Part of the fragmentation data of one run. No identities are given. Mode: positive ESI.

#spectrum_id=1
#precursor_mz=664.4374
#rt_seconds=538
 m/z (Th) Intensity
===================
  158.963         4
  200.948        15
  226.950         8
  307.262         3
  326.893         6
  394.883         4
  598.396         5
  598.887         5
  641.396         5
  642.062         4
  648.389         4
  648.653         3
  661.399         4
  661.905         5
  662.420         5
  662.905         8
  664.435       100
END

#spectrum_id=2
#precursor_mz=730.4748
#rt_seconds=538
 m/z (Th) Intensity
===================
  158.967         4
  216.921         3
  226.950         7
  252.875         4
  294.863         3
  320.858         7
  388.849         4
  603.368         3
  698.438         9
  698.947         4
  710.119         9
  710.446        11
  710.777         6
  711.108         7
  711.459         3
  727.482         7
  728.481        22
  730.475       100
END

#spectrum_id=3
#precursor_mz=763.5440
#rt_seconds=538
 m/z (Th) Intensity
===================
  158.963         8
  216.922        21
  218.914         7
  226.948        65
  307.256         8
  336.917         6
  352.888         8
  420.870         8
  730.477        15
  730.973        11
  731.481        14
  739.451        40
  739.789        36
  740.128        27
  740.452        14
  740.785         9
  761.512        10
  763.544       100
END

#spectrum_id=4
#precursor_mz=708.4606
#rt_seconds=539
 m/z (Th) Intensity
===================
  200.949         6
  216.920         2
  226.945         6
  232.903         3
  307.254         7
  336.920         5
  675.427         2
  676.427         4
  676.931         5
  685.426         3
  685.754         4
  705.424         3
  706.439         5
  706.933         3
  708.463       100
END

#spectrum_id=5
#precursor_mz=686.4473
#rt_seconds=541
 m/z (Th) Intensity
===================
   90.974         3
  158.962         4
  216.922         6
  218.912         4
  226.950         4
  280.890         7
  642.057         3
  653.927         4
  654.417         5
  655.409         3
  666.075         6
  666.415         5
  682.922         3
  683.409         3
  683.947         3
  684.423         6
  684.936         6
  686.448       100
END

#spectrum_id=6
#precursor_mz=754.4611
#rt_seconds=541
 m/z (Th) Intensity
===================
   89.060         3
  158.961         7
  200.950         4
  226.949         5
  280.889         4
  654.712         7
  655.039        11
  655.385         4
  655.710         3
  710.102        10
  710.436         6
  710.776         6
  711.109         3
  720.461         4
  751.476        12
  751.976         6
  752.486        16
  754.462       100
END

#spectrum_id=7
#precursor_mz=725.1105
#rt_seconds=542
 m/z (Th) Intensity
===================
  158.964         2
  200.950         2
  226.948         3
  307.262         3
  529.322         2
  625.364         7
  625.696         8
  626.026         8
  626.362         2
  626.717         2
  654.421         3
  654.923         2
  680.756         4
  681.086         5
  710.096         2
  723.428         2
  723.482         2
  725.111       100
END

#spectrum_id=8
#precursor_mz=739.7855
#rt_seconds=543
 m/z (Th) Intensity
===================
  158.960         3
  200.947         8
  226.947         5
  336.921         3
  541.359         2
  640.038         8
  640.369        10
  640.714         3
  641.044         4
  695.423         6
  695.755         4
  696.094         4
  696.426         4
  708.462         4
  708.955         3
  737.466         4
  738.123         2
  739.785       100
END

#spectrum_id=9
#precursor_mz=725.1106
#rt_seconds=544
 m/z (Th) Intensity
===================
  200.947         3
  226.948         5
  252.872         3
  320.860         2
  393.295         2
  497.338         3
  541.373         3
  625.362         6
  625.697         7
  626.027         2
  626.365         5
  680.753         6
  681.081         7
  681.420         4
  710.102         2
  710.779         2
  723.451         2
  725.110       100
END

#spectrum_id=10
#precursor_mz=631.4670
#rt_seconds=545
 m/z (Th) Intensity
===================
   90.977         9
  158.960        19
  200.951        11
  226.948        30
  243.127         6
  310.825         8
  582.613         5
  628.388        12
  628.896        11
  629.462         9
  631.465       100
END

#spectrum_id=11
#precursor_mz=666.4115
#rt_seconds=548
 m/z (Th) Intensity
===================
  158.962         2
  200.949        14
  226.949         7
  311.294         5
  312.295         4
  453.312         3
  497.334         7
  498.337         2
  541.364         5
  566.985         3
  632.401         4
  632.904         3
  642.053         2
  662.914         5
  663.414        26
  663.919         9
  664.430        36
  666.409       100
END

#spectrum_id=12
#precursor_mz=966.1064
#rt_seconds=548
 m/z (Th) Intensity
===================
   90.978         1
  158.962         2
  200.949         1
  216.918         1
  226.945         4
  307.261         1
  352.909         2
  378.905         1
  420.886         2
  816.482         5
  816.979         3
  817.487         1
  899.564         6
  900.069         5
  900.571         3
  929.576         1
  964.606         1
  966.106       100
END

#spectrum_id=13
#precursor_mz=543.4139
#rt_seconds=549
 m/z (Th) Intensity
===================
   64.979         1
   90.977         1
  158.960         2
  184.884         1
  200.948        12
  216.918         1
  226.874         1
  252.870         2
  256.261         1
  294.855         1
  311.291         1
  336.920         1
  540.532         1
  543.414       100
END

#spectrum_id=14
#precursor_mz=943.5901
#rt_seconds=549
 m/z (Th) Intensity
===================
   89.058         1
  158.961         2
  200.948         3
  226.948         4
  307.255         1
  336.925         1
  794.468         5
  794.973         4
  795.482         1
  795.982         1
  877.542         3
  878.050         5
  878.564         2
  879.049         1
  906.567         1
  907.090         1
  942.070         1
  943.590       100
END

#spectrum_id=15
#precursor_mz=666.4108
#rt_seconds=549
 m/z (Th) Intensity
===================
  158.960         8
  184.884         4
  200.949        23
  226.948        11
  258.912         4
  311.288         7
  328.896         4
  394.880         5
  453.313         7
  497.337         9
  541.362        14
  622.387         7
  632.391         4
  642.419         4
  663.415        30
  663.910         6
  664.432        84
  666.408       100
END

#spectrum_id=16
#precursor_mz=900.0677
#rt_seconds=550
 m/z (Th) Intensity
===================
  158.962         1
  177.110         1
  199.166         2
  200.949         1
  216.935         1
  226.946         5
  227.195         2
  307.258         2
  352.900         2
  362.920         1
  420.889         1
  488.877         1
  750.446         6
  750.942         4
  751.438         3
  834.020         1
  863.550         1
  900.068       100
END

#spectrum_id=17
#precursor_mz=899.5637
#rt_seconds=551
 m/z (Th) Intensity
===================
  158.960         3
  200.947         2
  216.918         1
  226.947         6
  307.255         2
  352.907         2
  420.884         3
  556.852         1
  750.440         5
  750.946         4
  751.447         2
  751.957         1
  833.525         3
  834.022         3
  862.557         3
  863.037         2
  863.553         2
  899.564       100
END

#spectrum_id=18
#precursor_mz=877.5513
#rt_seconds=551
 m/z (Th) Intensity
===================
   90.975         1
  200.948         3
  216.920         1
  226.947         3
  307.257         2
  336.919         2
  728.428         6
  728.926         5
  729.436         2
  774.486         1
  811.514         1
  812.017         1
  823.509         1
  840.536         1
  841.042         1
  842.037         1
  875.568         1
  877.550       100
END

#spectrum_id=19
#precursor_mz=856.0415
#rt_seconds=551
 m/z (Th) Intensity
===================
  158.962         2
  199.165         4
  200.948         2
  226.948         3
  227.195         5
  307.258         3
  310.922         4
  378.912         4
  446.899         2
  706.418         8
  706.917         6
  707.414         2
  707.920         2
  818.518         2
  819.019         2
  819.524         2
  853.567         2
  856.040       100
END

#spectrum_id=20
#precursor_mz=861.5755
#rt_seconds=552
 m/z (Th) Intensity
===================
  158.960         1
  200.946         1
  226.946         3
  227.197         1
  320.854         1
  336.919         1
  352.888         1
  456.829         1
  833.522         3
  834.033         1
  838.504         1
  857.539         1
  858.049         1
  861.575       100
END

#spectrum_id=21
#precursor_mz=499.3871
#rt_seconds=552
 m/z (Th) Intensity
===================
   90.975        40
  158.961        63
  184.884        23
  226.947        28
  320.860         6
  497.376         5
  499.388       100
END

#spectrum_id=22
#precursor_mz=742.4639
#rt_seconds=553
 m/z (Th) Intensity
===================
   90.974         3
  158.962         6
  200.948        25
  216.917         6
  226.948        10
  307.260         5
  336.920        16
  404.911         6
  708.448         7
  708.960         6
  709.457         6
  718.773        18
  719.101        11
  719.438         9
  719.770         8
  720.437         3
  739.448         3
  742.461       100
END

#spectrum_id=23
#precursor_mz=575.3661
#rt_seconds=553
 m/z (Th) Intensity
===================
  128.951         8
  184.885        14
  200.946        10
  242.839         6
  252.869         6
  310.827         6
  572.417         5
  575.369       100
END

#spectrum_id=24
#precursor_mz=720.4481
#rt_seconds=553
 m/z (Th) Intensity
===================
  158.961         2
  174.950         1
  200.947         2
  216.919         1
  226.946         2
  227.195         3
  242.935         1
  310.923         2
  320.859         2
  336.920         1
  378.906         2
  685.432         1
  686.440         2
  686.944         1
  704.082         1
  717.434         1
  718.769        12
  720.448       100
END

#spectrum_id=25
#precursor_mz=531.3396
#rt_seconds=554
 m/z (Th) Intensity
===================
   80.949         2
   90.976         2
  158.961         4
  184.884         3
  190.920         3
  200.946        10
  226.945         4
  283.257         2
  528.378         2
  531.339       100
END

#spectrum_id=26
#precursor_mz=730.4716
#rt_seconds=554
 m/z (Th) Intensity
===================
  158.960         6
  200.948        12
  226.948        10
  252.873         6
  320.855        17
  388.843        12
  456.830         7
  698.436        92
  698.936        93
  699.440        36
  699.943         8
  704.085         7
  704.430        18
  704.761        11
  705.096        10
  727.451         7
  728.468        10
  730.469       100
END

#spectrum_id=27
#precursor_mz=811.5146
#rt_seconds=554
 m/z (Th) Intensity
===================
  158.961        13
  199.166         7
  200.948        21
  216.917        15
  226.947        12
  227.196        16
  336.920        16
  472.811         5
  472.892         6
  662.386         7
  662.891         5
  763.123         6
  774.491        27
  774.998        22
  775.500         8
  776.005         5
  809.498         7
  811.510       100
END

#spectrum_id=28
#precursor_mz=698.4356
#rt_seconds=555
 m/z (Th) Intensity
===================
   90.975         1
  158.961         2
  200.948         1
  218.914         1
  226.946         4
  227.196         4
  307.254         1
  598.343         1
  664.435         1
  664.927         1
  674.743         1
  675.076         1
  695.444         1
  698.435       100
END

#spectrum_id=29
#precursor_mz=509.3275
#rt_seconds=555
 m/z (Th) Intensity
===================
  184.888        11
  256.257        64
  283.255        32
  346.781         6
  509.326       100
END

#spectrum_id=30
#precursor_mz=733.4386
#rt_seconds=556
 m/z (Th) Intensity
===================
   90.976         3
  158.959         4
  200.948         8
  226.948         8
  264.927         2
  394.791         2
  689.412         6
  689.749         8
  690.084         4
  690.423         4
  698.435        25
  698.936        16
  699.438         5
  729.958         4
  730.470       100
  730.970        85
  731.471        45
  733.443        29
END

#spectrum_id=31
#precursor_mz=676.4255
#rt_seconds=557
 m/z (Th) Intensity
===================
  200.948         5
  226.946         1
  227.197         2
  228.203         1
  336.921         2
  404.906         1
  576.339         1
  656.070         1
  674.744         4
  676.425       100
END

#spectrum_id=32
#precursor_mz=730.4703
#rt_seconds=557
 m/z (Th) Intensity
===================
  158.963         3
  200.949         4
  216.917         2
  218.915         2
  226.947         7
  307.260         3
  320.857         8
  322.880         2
  388.847         3
  456.828         2
  698.425         4
  698.941         4
  704.097         4
  704.433         7
  704.760         8
  727.451         2
  728.470         3
  730.471       100
END

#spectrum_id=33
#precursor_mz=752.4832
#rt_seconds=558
 m/z (Th) Intensity
===================
  216.917        14
  218.915         5
  226.947        18
  410.850         6
  420.879         5
  654.419        13
  654.920         7
  704.090         7
  704.425         5
  704.779         6
  733.444        10
  733.792         5
  734.116         6
  748.797         6
  749.122         7
  749.467         5
  750.498         5
  752.483       100
END

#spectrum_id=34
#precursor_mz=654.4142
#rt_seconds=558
 m/z (Th) Intensity
===================
  227.197         2
  228.200         1
  654.414       100
END

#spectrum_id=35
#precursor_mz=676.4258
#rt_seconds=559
 m/z (Th) Intensity
===================
   64.975         4
  158.964         9
  200.949       100
  216.920         4
  226.950        15
  268.928         4
  336.922        32
  337.923         5
  404.913         8
  642.429         5
  656.066         5
  656.405        11
  673.927         4
  674.744        57
  676.425        95
END

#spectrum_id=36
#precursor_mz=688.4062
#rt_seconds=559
 m/z (Th) Intensity
===================
   90.977         2
  158.959         3
  216.918         5
  226.947         7
  654.414       100
  654.916        73
  655.417        34
  655.915         7
  685.437         6
  686.446        49
END

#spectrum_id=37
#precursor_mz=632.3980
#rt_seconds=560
 m/z (Th) Intensity
===================
  226.947         1
  227.195         2
  612.042         1
  632.398       100
END

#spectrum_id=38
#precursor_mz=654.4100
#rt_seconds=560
 m/z (Th) Intensity
===================
  158.964         2
  174.949         4
  200.950         5
  216.918         4
  226.947         3
  227.197         4
  252.875         2
  612.042         3
  612.705         3
  620.410         3
  620.910         2
  630.712         3
  651.402         3
  652.396         2
  654.409       100
END

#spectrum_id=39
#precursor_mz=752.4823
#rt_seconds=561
 m/z (Th) Intensity
===================
  158.960         5
  200.951         3
  206.886         2
  216.922         7
  218.915         3
  226.946        10
  307.256         4
  339.320         2
  342.859         2
  352.887         3
  632.394         8
  632.897         3
  633.395         2
  749.456         3
  749.972         2
  750.478         3
  750.979         2
  752.481       100
END

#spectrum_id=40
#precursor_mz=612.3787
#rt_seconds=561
 m/z (Th) Intensity
===================
  200.948         2
  227.194         3
  610.385       100
  612.382         8
END

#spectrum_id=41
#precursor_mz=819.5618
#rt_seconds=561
 m/z (Th) Intensity
===================
  158.960         4
  200.951         7
  216.918        12
  226.946        27
  307.257         4
  336.922         4
  352.893         6
  410.845         5
  420.884         4
  422.871         4
  632.398         4
  669.401        13
  669.900         6
  752.981         4
  816.490         6
  817.494         5
  817.825         5
  819.561       100
END

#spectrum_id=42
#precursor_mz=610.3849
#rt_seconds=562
 m/z (Th) Intensity
===================
  200.948         1
  227.196         1
  610.385       100
END

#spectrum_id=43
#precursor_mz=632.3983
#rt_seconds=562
 m/z (Th) Intensity
===================
   90.976         2
  158.960         5
  184.885         1
  200.948         1
  226.871         1
  226.946         7
  227.194         2
  242.842         1
  294.859         2
  346.774         1
  362.912         1
  612.369         1
  629.395         1
  629.897         1
  630.712         2
  632.398       100
END

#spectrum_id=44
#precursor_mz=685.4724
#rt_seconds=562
 m/z (Th) Intensity
===================
   90.974         1
  158.963         2
  200.945         1
  216.920         2
  218.914         1
  223.056         1
  226.949         2
  660.070         1
  660.401         2
  661.071         1
  683.419         1
  685.473       100
END

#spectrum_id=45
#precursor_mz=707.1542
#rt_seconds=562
 m/z (Th) Intensity
===================
  158.959         4
  200.948         9
  226.949         4
  232.905         2
  310.830         2
  336.918         2
  368.878         2
  610.391         8
  610.890         3
  660.733         2
  676.421         8
  676.925         4
  704.100         4
  704.442         4
  704.759         3
  705.101         2
  705.451         2
  707.154       100
END

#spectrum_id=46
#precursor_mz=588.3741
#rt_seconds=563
 m/z (Th) Intensity
===================
  227.196         2
  588.374       100
END

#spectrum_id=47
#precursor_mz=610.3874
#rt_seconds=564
 m/z (Th) Intensity
===================
  200.948         8
  226.953         1
  227.195         2
  336.919         1
  568.024         1
  607.384         1
  610.387       100
END

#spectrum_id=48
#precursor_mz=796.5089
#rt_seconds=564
 m/z (Th) Intensity
===================
  128.953         1
  200.951         1
  226.946         4
  252.874         1
  307.260         2
  320.863         2
  336.921         1
  388.853         1
  588.372         2
  588.880         2
  589.379         3
  647.387        11
  647.889         8
  648.390         4
  648.886         1
  793.499         1
  793.810         1
  796.508       100
END

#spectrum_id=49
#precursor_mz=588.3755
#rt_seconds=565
 m/z (Th) Intensity
===================
  227.197         2
  588.375       100
END

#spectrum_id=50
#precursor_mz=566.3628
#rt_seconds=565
 m/z (Th) Intensity
===================
  226.949         1
  227.198         1
  566.362       100
END

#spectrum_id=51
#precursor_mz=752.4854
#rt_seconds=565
 m/z (Th) Intensity
===================
   90.975         1
  158.964         1
  200.951         1
  206.890         1
  216.918         2
  226.945         2
  307.256         1
  308.260         1
  410.852         1
  566.359         1
  602.854         1
  603.365        16
  603.867        12
  604.365         4
  604.868         1
  752.485       100
END

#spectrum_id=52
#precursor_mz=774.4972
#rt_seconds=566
 m/z (Th) Intensity
===================
   90.974         1
  158.962         5
  200.949         4
  226.948        10
  336.919         2
  362.924         2
  430.907         1
  436.869         1
  453.310         1
  497.338         2
  541.365         1
  566.357         3
  566.864         2
  625.377         5
  625.879         5
  708.462         1
  771.492         2
  774.499       100
END

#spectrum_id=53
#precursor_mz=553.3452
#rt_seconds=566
 m/z (Th) Intensity
===================
  158.960         6
  184.886         3
  226.948         4
  227.197       100
  228.200        16
  229.206         2
  242.843         3
  282.274         2
  296.255         3
  333.189         2
  550.622        26
  551.624        15
  553.346        10
END

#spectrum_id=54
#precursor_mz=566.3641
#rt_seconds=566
 m/z (Th) Intensity
===================
  226.948         1
  227.197         1
  566.364       100
END

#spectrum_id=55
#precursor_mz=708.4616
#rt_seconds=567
 m/z (Th) Intensity
===================
  158.961         1
  200.948         3
  226.948         1
  307.261         1
  321.238         1
  559.338        18
  559.839        12
  560.341         5
  560.841         1
  706.451         1
  708.461       100
END

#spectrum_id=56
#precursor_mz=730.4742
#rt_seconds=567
 m/z (Th) Intensity
===================
   90.978         1
  158.962         1
  200.947         2
  226.948         5
  252.873         2
  264.927         1
  307.254         1
  320.858         4
  388.846         1
  456.833         1
  544.863         1
  566.368         1
  581.349        12
  581.849         7
  582.351         4
  727.467         1
  728.456         1
  730.474       100
END

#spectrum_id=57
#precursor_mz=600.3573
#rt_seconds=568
 m/z (Th) Intensity
===================
   64.979         2
   90.977         2
  158.963         4
  190.920         4
  200.949        25
  226.947         5
  326.897         2
  566.364        33
  566.865        17
  567.362         7
  597.424       100
  598.429        43
END

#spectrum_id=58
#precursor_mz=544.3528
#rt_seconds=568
 m/z (Th) Intensity
===================
  227.198         1
  544.352       100
END

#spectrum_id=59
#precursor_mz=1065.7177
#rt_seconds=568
 m/z (Th) Intensity
===================
  227.197         1
 1065.717       100
END

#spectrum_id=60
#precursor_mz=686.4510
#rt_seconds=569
 m/z (Th) Intensity
===================
  158.962         1
  200.948         1
  216.923         1
  218.916         1
  226.952         1
  537.327        19
  537.827        12
  538.331         6
  538.834         2
  544.358         1
  544.853         1
  683.441         1
  684.451         1
  686.450       100
END

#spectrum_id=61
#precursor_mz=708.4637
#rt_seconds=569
 m/z (Th) Intensity
===================
  200.949         6
  226.949         2
  368.887         1
  378.912         1
  409.289         3
  410.289         1
  453.320         2
  497.340         3
  498.354         1
  515.812         1
  541.363         3
  544.348         1
  559.341         2
  559.837         1
  585.393         1
  642.416         1
  642.931         1
  708.463       100
END

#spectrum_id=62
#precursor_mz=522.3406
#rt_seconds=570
 m/z (Th) Intensity
===================
  184.887         1
  227.199         1
  252.872         1
  522.340       100
END

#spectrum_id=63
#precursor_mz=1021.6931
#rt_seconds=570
 m/z (Th) Intensity
===================
 1021.693       100
END

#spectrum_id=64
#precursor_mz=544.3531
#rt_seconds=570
 m/z (Th) Intensity
===================
   64.978         8
   90.979         2
  158.964         6
  184.888         5
  200.951        22
  216.921        11
  226.883         3
  226.945         3
  252.879         4
  294.862         5
  362.848         3
  544.353       100
END

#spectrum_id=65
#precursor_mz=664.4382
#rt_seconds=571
 m/z (Th) Intensity
===================
  158.964         2
  184.888         1
  190.923         1
  200.951         8
  226.948         7
  252.877         1
  311.290         2
  394.879         1
  453.319         1
  497.342         6
  515.313         4
  515.816         2
  541.372         2
  629.423         1
  661.931         1
  662.421         2
  662.921         1
  664.440       100
END

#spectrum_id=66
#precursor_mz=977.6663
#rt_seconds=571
 m/z (Th) Intensity
===================
  977.667       100
END

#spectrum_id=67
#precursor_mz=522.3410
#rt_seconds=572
 m/z (Th) Intensity
===================
  184.885        16
  200.949         3
  227.199         3
  252.875         8
  253.879         3
  320.859         4
  519.347         4
  522.340       100
END

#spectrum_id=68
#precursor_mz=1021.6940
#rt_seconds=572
 m/z (Th) Intensity
===================
  158.963         1
  200.946         1
  226.950         3
  227.200         1
  336.921         1
  430.928         1
  514.887         1
  977.665         2
  978.669         1
 1021.693       100
END

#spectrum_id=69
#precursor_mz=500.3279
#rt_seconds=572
 m/z (Th) Intensity
===================
   90.975         6
  158.962        17
  162.995         1
  184.887         8
  200.945         1
  226.949        10
  227.196         2
  250.877         1
  252.874         3
  320.862         1
  500.328       100
END

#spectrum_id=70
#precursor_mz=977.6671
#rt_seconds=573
 m/z (Th) Intensity
===================
  977.667       100
END

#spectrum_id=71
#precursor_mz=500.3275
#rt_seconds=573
 m/z (Th) Intensity
===================
   90.976        28
  158.963        73
  184.887        25
  185.891         3
  226.949        43
  227.953         4
  252.872        14
  500.326       100
END

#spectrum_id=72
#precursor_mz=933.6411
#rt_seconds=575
 m/z (Th) Intensity
===================
  933.641       100
  934.052         1
END

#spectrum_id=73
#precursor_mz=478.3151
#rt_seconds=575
 m/z (Th) Intensity
===================
   80.949        24
   90.975        16
  158.963        31
  184.890        19
  216.922        32
  475.314        11
  478.314       100
END

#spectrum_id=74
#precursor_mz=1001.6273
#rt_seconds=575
 m/z (Th) Intensity
===================
  200.950         3
  226.951         4
  933.640       100
  934.564         2
  934.643        51
  935.644        17
  936.647         4
  997.710        14
  998.713        21
  999.714         7
 1001.635         4
END

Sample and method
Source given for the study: Marine Sediment
MS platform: impact
This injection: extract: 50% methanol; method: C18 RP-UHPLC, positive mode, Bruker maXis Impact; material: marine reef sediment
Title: SEED Sediment Samples Dec 2018
Tags: Marine Sediment, Reef, Soil
MassIVE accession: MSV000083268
